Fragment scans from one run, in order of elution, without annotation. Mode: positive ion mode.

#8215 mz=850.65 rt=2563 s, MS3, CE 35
# mass	Height
352.345	53
472.368	55
491.418	51
531.605	120
634.089	104
746.738	58
755.858	193
759.244	67
762.230	51
792.651	51
795.889	999
808.050	48
809.519	48
820.247	112

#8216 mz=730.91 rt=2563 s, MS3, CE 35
# mass	Height
616.216	36
641.026	33
645.244	23
648.099	165
648.800	24
665.882	744
695.527	35
702.507	999
706.289	36

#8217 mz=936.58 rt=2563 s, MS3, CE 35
# mass	Height
706.533	450
755.682	849
811.877	786
812.787	547
833.687	697
854.547	563
858.676	638
864.351	910
865.027	795
866.523	430
871.495	999
910.902	488
918.984	907
921.328	800

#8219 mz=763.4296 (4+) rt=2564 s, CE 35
# mass	Height
665.680	81
702.383	199
730.699	999
851.129	195
863.599	68
887.381	192
891.990	68
896.468	119
936.305	567
974.001	109
1970.968	84
1971.848	66
1994.090	226
1998.943	117

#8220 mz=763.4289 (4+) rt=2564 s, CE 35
# mass	Height
665.820	99
702.536	271
703.227	42
730.833	999
750.956	69
821.217	45
863.702	50
887.444	238
936.501	638
974.121	171
1983.057	70
1983.896	67
1986.060	50
1988.917	107

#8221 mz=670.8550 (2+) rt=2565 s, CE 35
# mass	Height
300.126	112
418.147	57
435.255	66
439.792	51
463.262	148
521.379	235
570.854	118
634.434	314
707.453	209
878.507	999
879.520	150
1041.569	248
1042.643	48
1140.634	39

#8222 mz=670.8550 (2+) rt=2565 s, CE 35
# mass	Height
300.078	121
435.278	71
440.039	68
463.212	182
521.554	405
570.959	110
634.424	320
635.434	76
707.391	186
708.458	68
878.544	999
879.596	400
1041.518	232
1042.560	109

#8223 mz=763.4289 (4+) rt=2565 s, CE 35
# mass	Height
665.916	81
702.576	326
730.952	999
751.106	68
863.901	78
887.566	187
936.598	647
974.334	146
1941.089	78
1974.336	74
1983.261	77
1984.568	58
1991.351	106
1992.908	44

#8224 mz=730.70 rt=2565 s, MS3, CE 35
# mass	Height
647.897	196
663.848	41
665.650	570
695.547	50
698.146	40
702.410	999
703.575	101
704.499	21
708.865	35

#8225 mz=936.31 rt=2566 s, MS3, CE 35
# mass	Height
763.459	206
774.679	189
801.662	264
833.435	148
839.614	375
871.121	272
879.522	201
881.573	257
888.631	320
898.499	999
903.286	182
914.082	261
921.023	276
924.822	187

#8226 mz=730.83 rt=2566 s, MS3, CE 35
# mass	Height
593.185	42
647.980	240
648.723	28
665.846	724
677.918	49
682.010	42
695.810	34
698.313	106
702.459	999
703.398	40
704.192	45
705.387	27
706.263	34
707.431	38

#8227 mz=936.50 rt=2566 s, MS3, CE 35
# mass	Height
643.456	375
812.149	351
839.500	488
854.687	453
861.660	346
863.380	366
864.909	999
865.973	770
871.017	557
898.763	442
903.122	361
911.346	566
918.665	483
921.219	363

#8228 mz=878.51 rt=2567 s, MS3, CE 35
# mass	Height
480.373	26
502.266	101
609.547	60
616.440	25
617.435	159
634.410	999
746.530	203
764.416	26
781.506	29
860.600	38
861.505	266

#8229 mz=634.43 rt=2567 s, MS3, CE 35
# mass	Height
235.359	60
253.375	29
270.171	102
365.363	25
456.461	24
462.280	60
473.983	24
474.619	26
480.349	163
502.398	999
537.388	84
599.381	105
616.569	191
617.516	736

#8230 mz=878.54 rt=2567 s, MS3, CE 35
# mass	Height
480.368	33
502.404	88
520.496	37
609.572	46
616.442	27
617.491	183
634.459	999
746.549	276
764.597	28
781.648	43
843.475	25
860.567	103
861.548	222

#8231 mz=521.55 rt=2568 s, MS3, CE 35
# mass	Height
233.069	52
261.202	158
261.913	44
317.660	110
337.385	78
382.810	68
391.525	999
408.183	312
431.466	267
440.329	102
441.300	72
455.382	463
464.625	464
512.927	522

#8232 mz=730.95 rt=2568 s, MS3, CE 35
# mass	Height
493.394	22
607.740	30
620.280	44
647.837	122
665.881	532
666.703	22
678.503	32
702.549	999
703.398	85
704.094	20

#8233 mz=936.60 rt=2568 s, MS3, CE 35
# mass	Height
706.823	575
815.155	769
816.190	677
834.604	615
839.515	848
855.378	529
864.677	687
871.512	889
881.518	642
888.910	823
903.593	996
911.767	559
918.960	599
921.381	999

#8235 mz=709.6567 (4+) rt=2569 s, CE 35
# mass	Height
612.099	67
648.643	209
676.942	999
677.782	39
679.024	71
749.308	47
791.944	53
815.687	192
864.693	583
902.404	230
1932.877	84
1964.677	40
1996.191	78
1997.528	96

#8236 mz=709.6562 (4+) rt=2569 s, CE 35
# mass	Height
612.131	49
648.705	262
677.047	999
678.719	28
749.432	32
792.054	59
815.762	169
864.755	601
902.496	248
1949.516	140
1963.774	153
1969.358	53
1974.427	62
1994.153	51

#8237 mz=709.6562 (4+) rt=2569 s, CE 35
# mass	Height
648.576	288
676.931	999
679.164	96
815.523	228
864.589	520
902.306	294
1912.845	232
1947.624	98
1964.436	378
1975.950	752
1991.187	446
1992.201	149
1996.578	391
1997.922	202

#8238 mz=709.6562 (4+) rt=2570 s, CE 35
# mass	Height
612.127	55
648.802	227
677.125	999
679.182	57
749.336	24
792.070	51
815.884	178
864.943	568
902.591	229
1852.402	30
1956.925	39
1958.278	48
1988.998	35
1995.671	24

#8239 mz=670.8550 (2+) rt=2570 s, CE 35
# mass	Height
300.103	129
418.255	59
435.260	82
463.313	189
521.351	237
521.989	93
570.822	90
634.440	354
635.487	59
707.419	179
878.527	999
879.514	354
1041.572	223
1042.551	93

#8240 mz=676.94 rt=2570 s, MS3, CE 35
# mass	Height
566.392	23
594.251	86
607.386	34
611.922	489
612.892	29
648.692	999
649.583	52

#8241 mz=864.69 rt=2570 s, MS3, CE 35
# mass	Height
557.347	277
649.575	294
755.042	453
761.834	540
772.694	408
782.411	513
793.645	673
798.894	480
815.845	638
817.333	637
827.047	952
831.750	999
849.675	600
852.777	337

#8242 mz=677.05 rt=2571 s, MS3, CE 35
# mass	Height
594.219	96
595.661	24
611.908	639
648.673	999
649.628	50

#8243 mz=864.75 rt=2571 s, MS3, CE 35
# mass	Height
524.406	141
648.006	289
683.532	204
706.955	152
746.863	117
762.155	154
793.945	142
799.361	126
805.958	124
815.965	105
817.443	242
826.097	131
827.097	999
835.579	173

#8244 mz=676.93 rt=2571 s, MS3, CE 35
# mass	Height
594.251	220
611.948	597
641.603	32
648.638	999

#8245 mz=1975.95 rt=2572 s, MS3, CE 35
# mass	Height
1916.420	84
1921.481	63
1933.257	37
1936.407	84
1937.167	53
1945.242	313
1950.524	42
1963.819	437
1965.608	999
1967.116	45
1970.329	274
1971.237	108
1973.220	61
1973.930	54

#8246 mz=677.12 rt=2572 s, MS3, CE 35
# mass	Height
594.394	220
612.042	942
613.390	39
624.617	37
641.572	137
648.763	999
649.671	30
653.168	36

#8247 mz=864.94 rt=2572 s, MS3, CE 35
# mass	Height
641.673	211
706.745	504
741.397	190
745.115	203
757.547	205
762.138	199
803.374	197
815.523	504
816.299	475
826.925	999
827.630	173
831.753	290
852.613	183
855.495	189

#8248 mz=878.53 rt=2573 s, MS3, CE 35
# mass	Height
337.192	32
457.750	23
496.127	25
502.461	108
616.745	27
617.462	160
634.487	999
728.738	30
746.509	220
764.255	26
781.612	48
843.839	20
860.377	34
861.528	356

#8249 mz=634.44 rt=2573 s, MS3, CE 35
# mass	Height
252.359	38
270.214	72
337.350	48
365.214	35
462.195	96
474.357	34
480.240	216
484.608	90
502.384	999
520.273	119
537.283	68
616.903	133
617.537	684
618.371	34

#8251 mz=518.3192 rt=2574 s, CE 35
# mass	Height
187.026	154
201.055	128
219.162	44
255.196	206
300.161	504
314.288	68
332.193	552
342.253	46
369.159	277
387.163	999
464.188	106
472.326	39
482.248	347
500.314	598

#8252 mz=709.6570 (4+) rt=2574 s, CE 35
# mass	Height
648.696	244
677.001	999
677.761	60
679.133	79
792.034	72
815.702	229
864.690	609
902.434	199
1945.778	48
1949.823	55
1983.080	115
1992.233	83
1996.427	161
1999.972	48

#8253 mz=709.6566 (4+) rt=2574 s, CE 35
# mass	Height
612.041	73
648.764	195
677.057	999
678.161	34
679.245	57
749.362	45
792.041	65
815.719	151
864.815	555
902.604	242
1976.041	92
1976.882	47
1979.718	39
1994.326	64

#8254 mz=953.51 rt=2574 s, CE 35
# mass	Height
580.933	163
630.412	381
653.402	144
807.110	146
850.560	237
872.802	143
885.335	180
892.019	999
893.001	114
895.983	243
915.422	156
916.584	438
931.712	186
935.997	106

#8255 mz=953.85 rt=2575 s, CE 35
# mass	Height
580.756	115
621.557	46
630.570	156
851.104	41
865.550	57
892.270	999
893.535	69
896.485	39
912.395	131
915.705	260
916.780	48
931.829	65
933.694	77
934.523	60

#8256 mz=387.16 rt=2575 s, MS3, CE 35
# mass	Height
187.017	76
201.080	308
255.987	63
274.030	271
282.309	54
300.093	50
328.086	21
339.281	29
341.116	39
342.148	173
351.345	42
359.201	202
369.216	999

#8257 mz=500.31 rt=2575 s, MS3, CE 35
# mass	Height
229.078	32
282.253	31
287.822	24
297.228	56
300.151	71
314.211	999
351.183	47
369.211	75
387.386	153
413.268	36
429.325	21
454.161	46
464.161	73
482.357	565

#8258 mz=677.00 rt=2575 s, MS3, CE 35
# mass	Height
594.315	87
612.023	884
613.740	22
637.417	31
641.839	78
648.642	999
649.425	23
654.092	20

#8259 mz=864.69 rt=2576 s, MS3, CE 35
# mass	Height
574.480	321
649.316	233
706.531	628
750.060	376
762.215	451
793.835	340
804.571	277
806.569	360
811.753	292
815.596	547
817.668	223
827.028	999
841.580	217
852.896	395

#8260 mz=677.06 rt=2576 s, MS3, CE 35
# mass	Height
594.093	37
611.978	470
612.938	38
622.579	75
648.795	999
650.541	38
652.566	22

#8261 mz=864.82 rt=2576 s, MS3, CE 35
# mass	Height
700.583	206
706.382	249
722.833	429
759.856	274
761.881	318
784.879	207
811.629	541
815.547	642
817.443	287
818.780	264
821.473	265
827.088	999
828.213	286
831.891	858

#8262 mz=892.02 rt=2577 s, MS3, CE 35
# mass	Height
311.604	189
690.159	309
759.493	999
812.611	372
817.657	111
844.864	54
845.538	514
862.874	830
865.196	486
875.638	88
876.307	366
879.259	616

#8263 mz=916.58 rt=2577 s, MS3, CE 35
# mass	Height
393.549	169
593.007	200
885.439	999

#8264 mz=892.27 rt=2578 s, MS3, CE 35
# mass	Height
586.414	135
682.664	224
708.458	257
755.779	153
770.471	177
824.154	290
829.659	114
842.485	252
845.463	136
846.102	117
852.073	108
854.702	116
862.842	999
863.539	271

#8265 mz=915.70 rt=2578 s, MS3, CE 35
# mass	Height
335.627	390
460.592	103
565.595	418
888.700	167
892.262	999

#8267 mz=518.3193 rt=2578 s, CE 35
# mass	Height
159.086	50
186.992	183
201.086	119
219.232	55
255.065	176
300.164	518
314.253	43
332.194	619
359.304	54
369.231	230
387.254	999
464.252	110
482.182	369
500.290	717

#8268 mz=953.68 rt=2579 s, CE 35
# mass	Height
580.909	130
630.317	196
630.996	60
653.306	88
764.520	37
865.407	71
892.137	999
893.336	50
911.970	89
913.311	39
915.609	131
916.503	74
931.946	164
933.673	80

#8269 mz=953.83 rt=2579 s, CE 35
# mass	Height
495.047	21
516.885	29
571.959	22
580.985	106
630.498	220
764.548	34
865.470	95
892.202	999
893.042	84
912.162	98
915.501	88
916.716	60
932.031	63
933.577	64

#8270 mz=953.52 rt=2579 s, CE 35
# mass	Height
571.974	48
580.996	86
621.345	53
630.401	223
851.054	48
865.465	53
884.983	66
892.067	999
893.768	41
896.350	59
911.978	53
915.494	122
916.317	100
933.775	97

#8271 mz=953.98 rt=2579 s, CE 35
# mass	Height
517.055	36
531.284	38
580.726	51
581.544	34
630.514	194
834.660	30
865.607	59
892.306	999
893.123	63
912.157	107
915.570	197
916.564	40
931.779	101
933.625	71

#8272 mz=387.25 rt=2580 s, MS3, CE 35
# mass	Height
187.005	79
201.175	511
256.052	145
274.071	306
282.156	69
300.043	62
341.101	43
342.239	189
351.295	74
359.269	294
369.245	999

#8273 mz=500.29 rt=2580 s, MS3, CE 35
# mass	Height
187.224	25
229.030	61
282.164	39
297.266	38
300.021	58
314.301	999
334.357	34
369.233	139
387.379	205
441.443	51
454.186	86
464.183	191
472.305	29
482.328	662

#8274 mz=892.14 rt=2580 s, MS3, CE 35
# mass	Height
562.599	50
690.613	86
708.310	74
741.083	68
755.974	100
759.798	168
795.880	266
816.127	161
819.768	100
824.421	124
853.548	227
856.789	56
859.451	121
862.926	999

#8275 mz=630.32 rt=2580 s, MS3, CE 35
# mass	Height
182.198	116
227.999	267
330.959	289
496.331	999
516.770	888
531.371	417
566.679	915
580.850	350
581.471	516
583.695	169
600.966	107
612.488	56

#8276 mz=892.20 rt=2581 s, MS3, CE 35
# mass	Height
583.454	128
708.487	235
759.900	677
764.771	80
810.473	421
816.175	333
826.791	343
841.820	948
842.719	515
845.848	999
855.927	122
857.297	131
859.619	118
862.960	759

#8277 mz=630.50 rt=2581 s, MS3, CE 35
# mass	Height
199.177	84
227.514	359
228.362	519
496.377	174
520.183	73
531.320	801
570.252	189
571.975	194
581.057	492
581.838	999
594.652	377
602.534	498

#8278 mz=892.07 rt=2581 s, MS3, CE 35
# mass	Height
346.022	208
583.123	105
690.256	111
708.051	135
772.416	131
816.159	75
836.717	372
838.186	192
856.641	113
857.248	356
862.928	999
881.423	414

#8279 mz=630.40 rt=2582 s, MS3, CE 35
# mass	Height
238.572	177
403.631	479
564.574	343
581.038	999

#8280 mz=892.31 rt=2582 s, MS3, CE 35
# mass	Height
708.669	382
711.923	428
756.730	341
759.755	920
781.424	400
793.874	378
819.888	452
833.699	359
837.608	510
842.389	396
846.165	999
852.514	522
863.112	755
881.847	505

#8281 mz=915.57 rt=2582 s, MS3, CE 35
# mass	Height
418.011	62
419.473	271
516.884	140
620.568	280
704.458	104
810.465	201
854.426	75
882.836	460
892.317	999
893.739	137
896.276	187
898.441	181

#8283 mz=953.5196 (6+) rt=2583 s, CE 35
# mass	Height
630.695	57
892.185	269
915.489	57
1012.944	107
1094.849	97
1098.516	365
1114.923	999
1139.687	92
1164.286	63
1213.471	67
1950.677	125
1977.557	51
1980.633	78
1999.501	106

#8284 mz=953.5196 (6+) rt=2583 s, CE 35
# mass	Height
580.857	30
630.513	45
892.257	192
970.990	31
1012.978	49
1095.092	55
1098.560	360
1115.010	999
1139.774	98
1164.390	52
1213.503	59
1930.771	38
1993.826	45
1995.403	29

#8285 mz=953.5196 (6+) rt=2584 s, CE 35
# mass	Height
892.133	145
1090.589	81
1094.702	158
1098.295	306
1114.811	999
1139.571	135
1897.787	165
1912.354	86
1938.016	144
1947.300	76
1975.255	75
1986.484	93
1995.850	123
1999.171	133

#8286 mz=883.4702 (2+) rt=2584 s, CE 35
# mass	Height
652.411	160
707.444	68
733.996	265
783.384	51
810.501	49
865.999	31
1059.582	213
1060.662	38
1223.746	40
1303.676	325
1466.871	47
1504.796	31
1522.807	999
1523.835	93

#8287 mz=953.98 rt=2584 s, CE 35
# mass	Height
580.920	83
621.349	25
630.443	150
764.131	34
865.565	48
892.295	999
893.460	30
894.642	55
911.996	123
915.679	90
916.634	40
931.664	91
933.700	57
934.715	31

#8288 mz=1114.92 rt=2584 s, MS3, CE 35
# mass	Height
583.343	113
708.495	247
717.410	126
919.853	103
931.151	268
1012.598	286
1020.780	221
1032.927	118
1052.262	110
1056.658	553
1073.984	140
1078.260	999
1086.345	109
1087.667	196

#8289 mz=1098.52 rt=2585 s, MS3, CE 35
# mass	Height
467.121	80
708.476	75
835.590	92
917.040	133
933.831	178
934.723	78
1014.495	88
1029.425	131
1032.600	999
1033.764	72
1039.200	101
1044.622	234
1065.682	265
1078.703	135

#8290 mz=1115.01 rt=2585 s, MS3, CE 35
# mass	Height
708.447	271
755.487	202
875.405	210
931.178	628
999.132	377
1012.376	700
1024.468	583
1033.363	218
1056.528	999
1057.250	498
1073.920	626
1078.402	906
1088.034	610
1096.359	198

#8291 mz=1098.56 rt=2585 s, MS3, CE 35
# mass	Height
537.211	89
583.280	89
606.018	98
816.818	87
933.566	309
969.280	177
1001.300	190
1014.496	119
1015.739	100
1032.630	999
1033.775	203
1052.026	105
1071.536	90
1074.550	145

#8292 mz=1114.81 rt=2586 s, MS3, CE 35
# mass	Height
583.182	118
708.507	120
833.752	111
899.076	256
963.571	232
982.390	180
995.936	146
996.977	216
1012.745	359
1024.099	146
1056.431	999
1073.621	415
1078.171	561
1087.451	152

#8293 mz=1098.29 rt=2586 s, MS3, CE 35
# mass	Height
320.820	92
409.209	344
537.988	306
620.406	191
737.321	155
809.755	127
834.643	165
840.613	91
933.783	131
985.072	556
1014.592	401
1032.578	999
1051.849	53

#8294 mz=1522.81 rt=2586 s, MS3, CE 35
# mass	Height
616.340	142
1000.648	75
1016.647	99
1115.720	237
1260.685	132
1278.796	205
1359.865	272
1409.706	99
1423.758	173
1477.839	168
1488.032	102
1494.822	739
1504.741	999
1505.896	414

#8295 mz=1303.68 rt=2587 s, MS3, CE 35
# mass	Height
788.569	56
816.564	145
905.759	79
912.885	32
947.864	38
1025.369	39
1032.817	44
1041.709	82
1042.630	76
1043.533	85
1059.475	459
1060.644	999
1285.652	91
1286.804	355

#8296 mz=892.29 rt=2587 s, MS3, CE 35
# mass	Height
691.733	59
708.345	192
784.432	100
794.523	147
816.557	471
819.714	60
845.836	213
857.540	201
858.432	52
859.161	93
863.173	999
864.965	50
866.603	119
875.503	84

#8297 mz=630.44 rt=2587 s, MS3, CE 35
# mass	Height
200.373	211
228.059	286
467.242	186
469.437	110
496.103	999
516.835	665
535.435	271
557.593	220
559.603	362
580.830	161
582.280	312
606.383	228
610.439	321
621.475	471

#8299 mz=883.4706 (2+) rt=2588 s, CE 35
# mass	Height
652.612	328
707.405	114
734.204	472
753.067	74
761.707	51
783.615	63
810.526	70
1059.584	363
1060.618	201
1223.592	51
1303.702	452
1304.740	234
1522.840	999
1523.823	739

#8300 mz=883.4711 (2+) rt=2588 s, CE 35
# mass	Height
652.401	177
689.225	31
707.427	77
733.965	289
783.423	43
801.599	33
810.479	52
1059.544	262
1060.616	88
1223.650	43
1303.709	448
1466.815	39
1522.747	999
1523.855	87

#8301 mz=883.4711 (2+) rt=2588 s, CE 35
# mass	Height
652.669	429
707.390	143
734.179	535
735.070	95
783.669	125
810.554	94
1059.537	330
1060.552	177
1303.684	473
1304.779	317
1305.806	98
1522.799	999
1523.830	990
1524.833	325

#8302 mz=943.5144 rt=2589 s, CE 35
# mass	Height
567.332	115
585.331	99
602.346	110
681.561	124
682.412	185
699.477	111
715.402	192
778.376	294
794.476	812
795.367	999
812.416	875
908.536	141
925.447	144
926.449	186

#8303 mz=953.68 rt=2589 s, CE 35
# mass	Height
581.099	100
630.361	147
631.051	60
653.438	60
834.349	41
865.528	71
885.306	46
892.102	999
892.896	110
911.933	68
915.495	150
916.589	49
932.049	45
933.541	102

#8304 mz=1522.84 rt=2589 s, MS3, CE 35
# mass	Height
1016.584	213
1115.718	511
1233.747	117
1260.683	277
1278.900	310
1360.004	377
1409.783	158
1423.754	168
1460.839	180
1476.712	167
1477.835	340
1494.869	935
1504.833	999
1505.891	846

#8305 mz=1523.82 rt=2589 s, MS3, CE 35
# mass	Height
982.524	112
1060.589	180
1115.595	498
1116.880	115
1279.039	134
1279.967	114
1410.040	123
1423.860	177
1487.844	144
1494.923	300
1495.887	391
1504.778	999
1505.825	939
1506.686	278

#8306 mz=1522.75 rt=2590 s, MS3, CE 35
# mass	Height
616.345	114
1115.677	234
1260.766	128
1278.681	361
1359.852	338
1391.809	100
1408.899	92
1409.763	141
1423.803	129
1477.137	137
1494.750	749
1504.268	132
1504.880	999
1505.808	452

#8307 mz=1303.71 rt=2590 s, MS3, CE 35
# mass	Height
445.330	28
746.425	42
816.458	292
860.580	32
905.458	32
913.400	33
933.609	28
947.572	34
1042.722	297
1059.525	529
1060.550	999
1157.694	98
1285.762	112
1286.768	257

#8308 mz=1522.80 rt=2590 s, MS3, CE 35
# mass	Height
616.349	84
1016.801	131
1060.328	82
1115.747	102
1262.374	98
1278.246	116
1278.920	127
1359.423	73
1423.776	122
1476.951	75
1487.816	135
1494.855	475
1504.852	999
1505.855	470

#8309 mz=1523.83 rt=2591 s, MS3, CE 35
# mass	Height
1017.715	81
1115.602	179
1116.521	140
1260.460	117
1278.603	141
1361.000	104
1423.571	156
1424.877	114
1477.721	95
1494.723	524
1495.896	383
1504.789	659
1505.856	999
1506.894	434

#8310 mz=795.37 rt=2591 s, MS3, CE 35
# mass	Height
357.447	77
471.287	117
567.357	235
584.354	129
664.316	137
665.063	113
681.299	204
682.397	140
750.217	80
760.467	83
767.492	96
776.473	90
777.503	344
778.471	999

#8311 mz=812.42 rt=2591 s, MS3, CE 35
# mass	Height
357.561	40
456.405	73
471.684	40
532.366	37
536.446	42
567.339	91
570.337	40
584.525	42
585.494	51
681.805	77
777.879	72
778.539	124
794.469	999
795.449	808

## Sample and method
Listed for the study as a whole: food metagenome, blank sample
Instrument: LTQ-FT (Thermo Fisher Scientific)
Sample: food: Yogurt; organism: food metagenome
Title: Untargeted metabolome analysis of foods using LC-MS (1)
